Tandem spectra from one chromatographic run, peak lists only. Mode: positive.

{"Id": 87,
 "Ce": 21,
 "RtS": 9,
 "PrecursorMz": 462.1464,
 "peaks": [[64.043, 11], [90.872, 13], [92.858, 12], [203.085, 100], [233.046, 13], [263.812, 13], [300.253, 12], [322.301, 13], [414.461, 13]]}

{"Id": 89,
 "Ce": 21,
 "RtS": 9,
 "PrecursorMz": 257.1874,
 "peaks": [[51.028, 10], [53.930, 8], [79.923, 10], [104.910, 11], [240.195, 10], [257.188, 100]]}

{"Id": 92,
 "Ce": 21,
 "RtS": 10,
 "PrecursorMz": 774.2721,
 "peaks": [[183.230, 73], [195.166, 67], [207.927, 74], [251.754, 85], [279.997, 80], [454.511, 69], [484.277, 68], [774.266, 100]]}

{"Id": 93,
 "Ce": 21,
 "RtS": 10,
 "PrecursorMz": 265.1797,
 "peaks": [[167.048, 21], [209.117, 20], [265.179, 100]]}

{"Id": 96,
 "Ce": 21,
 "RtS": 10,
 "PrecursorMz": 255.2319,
 "peaks": [[90.960, 26], [142.129, 25], [184.886, 24], [194.009, 100], [222.045, 26], [226.992, 29], [255.232, 57]]}

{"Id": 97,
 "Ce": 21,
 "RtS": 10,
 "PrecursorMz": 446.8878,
 "peaks": [[58.898, 74], [74.967, 54], [76.103, 65], [106.117, 79], [111.879, 61], [149.023, 100]]}

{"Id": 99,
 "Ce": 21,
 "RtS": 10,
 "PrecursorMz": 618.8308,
 "peaks": [[137.986, 93], [145.905, 90], [203.070, 98], [230.117, 100], [546.997, 99]]}

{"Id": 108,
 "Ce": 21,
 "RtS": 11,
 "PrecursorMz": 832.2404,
 "peaks": [[221.084, 10], [225.043, 6], [239.095, 11], [281.050, 10], [299.062, 21], [355.070, 53], [359.027, 6], [415.036, 7], [429.087, 6], [832.239, 100]]}

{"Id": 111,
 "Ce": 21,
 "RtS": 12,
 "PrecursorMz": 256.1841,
 "peaks": [[71.085, 2], [93.983, 2], [179.100, 2], [194.009, 13], [256.184, 100]]}

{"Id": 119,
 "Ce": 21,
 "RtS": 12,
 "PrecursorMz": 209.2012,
 "peaks": [[149.024, 2], [209.201, 100]]}

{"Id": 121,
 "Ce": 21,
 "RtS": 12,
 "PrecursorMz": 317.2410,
 "peaks": [[97.897, 17], [102.128, 64], [201.236, 18], [203.085, 100], [238.113, 16], [250.977, 16], [299.163, 17]]}

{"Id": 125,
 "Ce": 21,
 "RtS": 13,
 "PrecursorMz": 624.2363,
 "peaks": [[74.072, 29], [92.863, 24], [189.085, 23], [206.055, 25], [221.084, 31], [275.920, 27], [293.874, 25], [295.103, 58], [486.260, 24], [624.236, 100]]}

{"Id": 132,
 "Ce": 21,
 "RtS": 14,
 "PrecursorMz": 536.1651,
 "peaks": [[57.966, 29], [299.062, 66], [314.065, 33], [388.902, 36], [415.037, 40], [427.698, 33], [536.165, 100]]}

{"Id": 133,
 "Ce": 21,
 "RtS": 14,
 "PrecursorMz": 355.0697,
 "peaks": [[50.911, 7], [73.047, 10], [203.086, 40], [285.010, 20], [355.070, 100]]}

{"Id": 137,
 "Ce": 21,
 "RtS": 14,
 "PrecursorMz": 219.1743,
 "peaks": [[129.060, 6], [161.194, 5], [175.210, 5], [214.803, 5], [219.174, 100]]}

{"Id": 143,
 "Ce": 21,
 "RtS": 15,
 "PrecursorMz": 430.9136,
 "peaks": [[53.015, 17], [54.891, 18], [79.041, 16], [98.984, 50], [158.964, 92], [203.085, 100], [210.950, 19], [308.103, 16]]}

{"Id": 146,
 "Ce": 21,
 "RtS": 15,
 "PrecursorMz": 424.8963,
 "peaks": [[70.994, 21], [112.072, 18], [158.964, 100], [163.213, 20], [246.184, 17], [288.922, 28], [297.313, 21], [317.286, 19], [365.193, 22], [424.897, 60]]}

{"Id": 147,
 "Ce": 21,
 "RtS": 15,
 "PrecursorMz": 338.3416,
 "peaks": [[65.043, 14], [82.870, 12], [203.085, 59], [228.780, 12], [279.779, 12], [338.341, 100]]}

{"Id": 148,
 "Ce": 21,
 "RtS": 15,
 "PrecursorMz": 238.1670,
 "peaks": [[107.081, 7], [110.929, 5], [131.085, 9], [132.089, 16], [238.167, 100]]}

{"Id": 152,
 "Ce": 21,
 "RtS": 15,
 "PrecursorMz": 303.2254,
 "peaks": [[88.112, 27], [97.106, 23], [102.128, 100], [292.267, 26]]}

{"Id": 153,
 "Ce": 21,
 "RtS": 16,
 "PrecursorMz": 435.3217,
 "peaks": [[98.984, 100], [139.815, 79], [157.978, 64], [219.059, 72], [342.235, 72]]}

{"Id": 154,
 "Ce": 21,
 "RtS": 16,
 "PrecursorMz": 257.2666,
 "peaks": [[116.926, 8], [137.084, 8], [203.085, 43], [257.267, 100]]}

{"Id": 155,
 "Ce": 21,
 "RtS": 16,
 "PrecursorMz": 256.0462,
 "peaks": [[149.948, 8], [194.009, 57], [205.235, 8], [226.990, 8], [256.046, 100]]}

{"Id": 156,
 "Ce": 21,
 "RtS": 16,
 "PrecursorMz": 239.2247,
 "peaks": [[88.036, 69], [89.060, 87], [102.128, 100], [156.205, 78], [157.053, 71]]}

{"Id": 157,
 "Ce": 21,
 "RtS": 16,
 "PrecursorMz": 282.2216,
 "peaks": [[100.964, 17], [105.937, 16], [111.885, 16], [121.165, 15], [203.085, 80], [258.145, 18], [282.221, 100]]}

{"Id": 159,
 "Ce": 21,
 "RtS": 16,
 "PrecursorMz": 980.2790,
 "peaks": [[203.085, 100], [573.933, 17], [702.099, 19], [735.929, 16], [980.282, 30]]}

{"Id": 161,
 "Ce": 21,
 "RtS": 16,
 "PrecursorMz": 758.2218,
 "peaks": [[221.084, 6], [239.095, 8], [281.051, 12], [299.061, 31], [355.070, 9], [359.027, 15], [415.037, 15], [429.089, 14], [503.109, 11], [758.221, 100]]}

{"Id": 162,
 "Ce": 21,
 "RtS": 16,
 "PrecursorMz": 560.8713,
 "peaks": [[61.028, 21], [158.964, 25], [203.085, 100], [452.714, 16]]}

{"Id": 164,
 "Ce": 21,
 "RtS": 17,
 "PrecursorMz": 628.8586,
 "peaks": [[120.136, 93], [233.763, 90], [342.693, 94], [359.259, 88], [402.814, 75], [427.485, 85], [492.887, 90], [529.236, 83], [549.533, 100]]}

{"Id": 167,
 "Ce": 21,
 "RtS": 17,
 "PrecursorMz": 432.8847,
 "peaks": [[89.871, 63], [98.984, 90], [100.031, 69], [199.023, 63], [210.951, 67], [315.285, 62], [432.885, 100]]}

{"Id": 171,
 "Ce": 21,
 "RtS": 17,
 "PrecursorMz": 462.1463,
 "peaks": [[86.066, 19], [93.882, 22], [158.084, 19], [203.085, 100], [379.849, 22]]}

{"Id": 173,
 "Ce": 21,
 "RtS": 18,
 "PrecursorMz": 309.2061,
 "peaks": [[63.059, 18], [101.861, 16], [161.150, 20], [203.085, 100], [283.798, 16]]}

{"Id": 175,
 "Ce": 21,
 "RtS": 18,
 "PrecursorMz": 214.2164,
 "peaks": [[72.920, 13], [126.073, 10], [141.000, 48], [154.159, 36], [158.027, 64], [179.116, 10], [214.217, 100]]}

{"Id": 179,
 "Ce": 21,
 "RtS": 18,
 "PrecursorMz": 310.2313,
 "peaks": [[72.903, 16], [126.015, 19], [164.013, 17], [207.185, 46], [282.919, 16], [289.240, 20], [296.723, 16], [310.231, 100]]}

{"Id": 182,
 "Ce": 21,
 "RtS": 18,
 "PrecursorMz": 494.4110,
 "peaks": [[118.072, 90], [306.148, 90], [349.052, 100], [370.303, 94]]}

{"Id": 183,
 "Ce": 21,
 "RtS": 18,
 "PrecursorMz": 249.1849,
 "peaks": [[65.097, 15], [112.934, 16], [154.910, 16], [157.172, 16], [184.044, 15], [249.185, 100]]}

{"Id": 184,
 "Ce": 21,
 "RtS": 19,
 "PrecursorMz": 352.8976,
 "peaks": [[80.948, 100], [194.209, 45], [288.968, 51], [300.094, 46]]}

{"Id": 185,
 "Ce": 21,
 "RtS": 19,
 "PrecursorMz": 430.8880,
 "peaks": [[98.984, 29], [126.010, 21], [158.964, 74], [177.955, 20], [184.827, 19], [186.203, 21], [202.078, 100], [203.086, 22], [208.954, 33], [430.886, 31]]}

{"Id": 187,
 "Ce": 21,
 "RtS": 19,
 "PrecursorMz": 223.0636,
 "peaks": [[125.940, 16], [149.023, 22], [160.956, 16], [202.078, 100], [223.064, 78]]}

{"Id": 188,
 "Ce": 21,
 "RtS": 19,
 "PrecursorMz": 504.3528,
 "peaks": [[157.965, 17], [179.209, 15], [202.078, 100], [222.908, 16], [340.857, 17], [354.399, 19], [452.772, 16]]}

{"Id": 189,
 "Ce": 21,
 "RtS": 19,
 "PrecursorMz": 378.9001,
 "peaks": [[72.112, 20], [202.078, 100], [326.284, 17], [370.239, 17]]}

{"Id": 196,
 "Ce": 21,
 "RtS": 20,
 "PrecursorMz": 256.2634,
 "peaks": [[54.925, 1], [76.069, 1], [169.806, 1], [192.803, 1], [194.009, 8], [195.780, 1], [202.078, 10], [203.085, 2], [256.263, 100]]}

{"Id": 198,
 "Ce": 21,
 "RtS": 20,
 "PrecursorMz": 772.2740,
 "peaks": [[132.931, 16], [159.007, 17], [195.794, 18], [202.077, 100], [202.882, 18], [221.084, 25], [344.678, 17], [350.824, 17], [499.048, 17], [772.274, 29]]}

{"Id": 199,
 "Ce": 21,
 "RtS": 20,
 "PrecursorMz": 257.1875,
 "peaks": [[76.018, 8], [169.027, 10], [185.947, 10], [202.078, 61], [257.188, 100]]}

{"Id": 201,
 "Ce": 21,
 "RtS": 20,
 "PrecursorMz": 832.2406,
 "peaks": [[202.077, 28], [221.084, 9], [225.043, 8], [239.095, 12], [281.052, 11], [299.061, 22], [355.070, 53], [415.037, 10], [429.089, 7], [832.240, 100]]}

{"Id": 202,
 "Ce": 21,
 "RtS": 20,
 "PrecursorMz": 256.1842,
 "peaks": [[90.921, 2], [108.972, 1], [133.060, 2], [193.216, 2], [194.009, 13], [202.078, 10], [256.184, 100]]}

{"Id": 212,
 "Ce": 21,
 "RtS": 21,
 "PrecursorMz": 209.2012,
 "peaks": [[79.109, 2], [127.071, 2], [149.024, 3], [209.201, 100]]}

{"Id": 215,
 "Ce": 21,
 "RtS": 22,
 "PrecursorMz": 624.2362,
 "peaks": [[175.921, 37], [199.181, 34], [213.180, 31], [221.085, 43], [225.043, 33], [227.244, 34], [249.066, 34], [295.103, 47], [608.699, 36], [624.237, 100]]}

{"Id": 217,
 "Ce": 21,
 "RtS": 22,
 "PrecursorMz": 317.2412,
 "peaks": [[52.612, 43], [53.381, 39], [61.488, 44], [62.001, 38], [62.868, 46], [102.128, 100], [160.343, 41], [308.498, 46]]}

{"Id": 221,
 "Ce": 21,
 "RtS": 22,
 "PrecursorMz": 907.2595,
 "peaks": [[203.085, 100], [282.041, 17], [317.354, 18], [324.204, 16], [816.625, 19]]}

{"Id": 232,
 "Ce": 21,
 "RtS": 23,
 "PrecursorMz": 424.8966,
 "peaks": [[58.887, 23], [73.042, 22], [76.033, 26], [141.046, 24], [158.964, 100], [206.071, 23], [243.958, 24], [288.920, 32], [409.398, 30], [424.896, 55]]}

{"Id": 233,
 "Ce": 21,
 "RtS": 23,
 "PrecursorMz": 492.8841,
 "peaks": [[102.128, 100], [157.038, 9], [158.964, 20], [174.978, 9], [176.090, 8], [183.101, 7], [319.208, 8], [348.313, 9], [445.491, 8], [492.883, 18]]}

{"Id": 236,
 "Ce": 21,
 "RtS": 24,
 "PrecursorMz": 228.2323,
 "peaks": [[85.979, 4], [228.232, 100]]}

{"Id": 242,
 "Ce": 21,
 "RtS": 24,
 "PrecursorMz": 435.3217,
 "peaks": [[66.058, 100], [173.191, 84], [179.110, 85], [329.123, 76]]}

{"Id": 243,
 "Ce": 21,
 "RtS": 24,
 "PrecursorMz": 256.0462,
 "peaks": [[99.927, 9], [124.845, 7], [194.009, 67], [203.085, 48], [256.046, 100]]}

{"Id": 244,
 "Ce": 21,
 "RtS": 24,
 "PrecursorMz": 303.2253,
 "peaks": [[69.993, 46], [102.128, 100], [202.090, 87], [216.128, 48]]}

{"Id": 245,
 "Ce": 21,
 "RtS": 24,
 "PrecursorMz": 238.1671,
 "peaks": [[52.985, 6], [63.020, 6], [103.101, 7], [130.830, 6], [131.085, 22], [132.089, 20], [158.189, 6], [238.167, 100]]}

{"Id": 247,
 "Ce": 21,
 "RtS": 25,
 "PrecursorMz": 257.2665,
 "peaks": [[51.044, 9], [68.880, 9], [125.963, 9], [257.267, 100]]}

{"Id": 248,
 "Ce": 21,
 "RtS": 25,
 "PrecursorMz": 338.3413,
 "peaks": [[203.085, 64], [314.945, 10], [334.190, 10], [338.342, 100]]}

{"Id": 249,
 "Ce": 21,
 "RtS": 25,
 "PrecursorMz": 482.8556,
 "peaks": [[54.068, 81], [102.908, 96], [106.851, 89], [145.932, 86], [181.992, 86], [229.236, 89], [332.673, 90], [345.191, 100]]}

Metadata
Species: Homo sapiens; human cytomegalovirus
MS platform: Thermo Orbitrap Exploris 240
Study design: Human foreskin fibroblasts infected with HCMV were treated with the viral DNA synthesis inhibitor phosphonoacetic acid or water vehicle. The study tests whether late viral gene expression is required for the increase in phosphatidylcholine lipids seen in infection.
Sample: treatment: HCMV infection with phosphonoacetic acid; strain: primary human foreskin fibroblasts (HFF); dose: 100 ug/mL; method: positive mode, reversed phase C18; material: cultured primary fibroblast cells; time: 72 hours post infection
Dataset: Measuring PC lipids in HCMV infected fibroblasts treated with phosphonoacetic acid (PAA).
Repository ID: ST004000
